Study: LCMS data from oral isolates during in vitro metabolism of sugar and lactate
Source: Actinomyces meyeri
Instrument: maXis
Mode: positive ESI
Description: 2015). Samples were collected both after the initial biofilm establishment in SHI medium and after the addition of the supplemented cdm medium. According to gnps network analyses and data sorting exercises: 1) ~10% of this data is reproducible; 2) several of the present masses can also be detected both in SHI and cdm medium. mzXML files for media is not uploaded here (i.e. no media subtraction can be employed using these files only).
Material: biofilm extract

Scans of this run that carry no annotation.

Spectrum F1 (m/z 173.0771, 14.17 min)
mass/charge Abund
133.078     6
135.106     6
145.073     4
146.087     6
156.081     8
159.092     9
160.102     7
173.078     100

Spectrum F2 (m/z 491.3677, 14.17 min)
mass/charge Abund
97.104      16
106.950     15
135.115     17
167.995     79
168.994     21
200.948     17
226.950     21
242.244     15
310.309     18
324.328     23
420.884     19
451.302     18
489.426     30
491.368     100

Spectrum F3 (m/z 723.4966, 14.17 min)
mass/charge Abund
150.125     21
151.134     9
158.963     10
226.951     13
270.976     9
285.253     8
352.896     7
355.267     9
469.288     12
518.970     8
523.334     9
545.896     7
685.443     8
723.503     100

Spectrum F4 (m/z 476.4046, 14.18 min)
mass/charge Abund
135.006     20
151.030     12
195.062     13
270.977     31
338.965     13
343.040     14
433.349     33
434.251     16
434.336     13
435.366     14
473.375     26
474.369     20
474.411     21
476.409     100

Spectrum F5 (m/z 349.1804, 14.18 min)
mass/charge Abund
174.128     7
217.045     6
219.176     8
238.153     6
240.092     7
242.984     6
243.176     8
266.288     7
266.967     6
291.104     7
305.157     8
334.164     6
347.152     13
349.184     100

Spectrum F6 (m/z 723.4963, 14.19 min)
mass/charge Abund
135.000     8
145.047     8
151.129     10
203.052     8
217.111     8
226.947     14
373.197     8
392.901     8
441.247     9
467.267     11
469.279     23
470.284     12
721.153     8
723.502     100

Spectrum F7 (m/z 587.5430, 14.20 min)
mass/charge Abund
150.127     74
151.136     11
204.971     10
219.112     10
250.093     10
266.168     15
300.178     11
310.315     16
406.946     11
584.472     12
585.451     56
585.497     51
585.569     14
587.546     100

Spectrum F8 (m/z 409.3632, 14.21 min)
mass/charge Abund
119.085     3
121.107     2
135.001     3
155.088     3
159.126     3
173.134     3
243.279     3
255.214     3
270.977     5
276.865     3
283.235     4
284.246     3
351.209     3
409.366     100

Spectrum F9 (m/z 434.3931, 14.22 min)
mass/charge Abund
90.981      10
167.993     32
173.063     11
211.140     12
226.949     11
228.962     11
262.866     11
272.228     10
368.402     11
369.388     10
390.373     16
391.374     30
432.354     16
434.396     100

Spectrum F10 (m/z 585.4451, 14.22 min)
mass/charge Abund
135.009     7
145.104     4
150.128     26
151.128     6
302.213     4
310.313     5
529.388     9
531.382     5
557.447     5
567.420     6
582.552     4
583.425     5
583.488     5
585.449     100

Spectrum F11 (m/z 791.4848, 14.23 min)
mass/charge Abund
135.000     9
227.132     10
243.943     9
283.242     11
368.394     13
391.159     9
710.377     13
711.370     10
723.507     65
724.503     34
725.503     12
747.448     10
788.598     13
789.586     100

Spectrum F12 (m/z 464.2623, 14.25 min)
mass/charge Abund
135.014     4
158.966     7
167.994     100
168.996     27
169.988     16
170.086     5
195.067     4
242.286     4
243.953     5
270.971     5
324.166     4
394.259     5
462.331     5
464.259     16
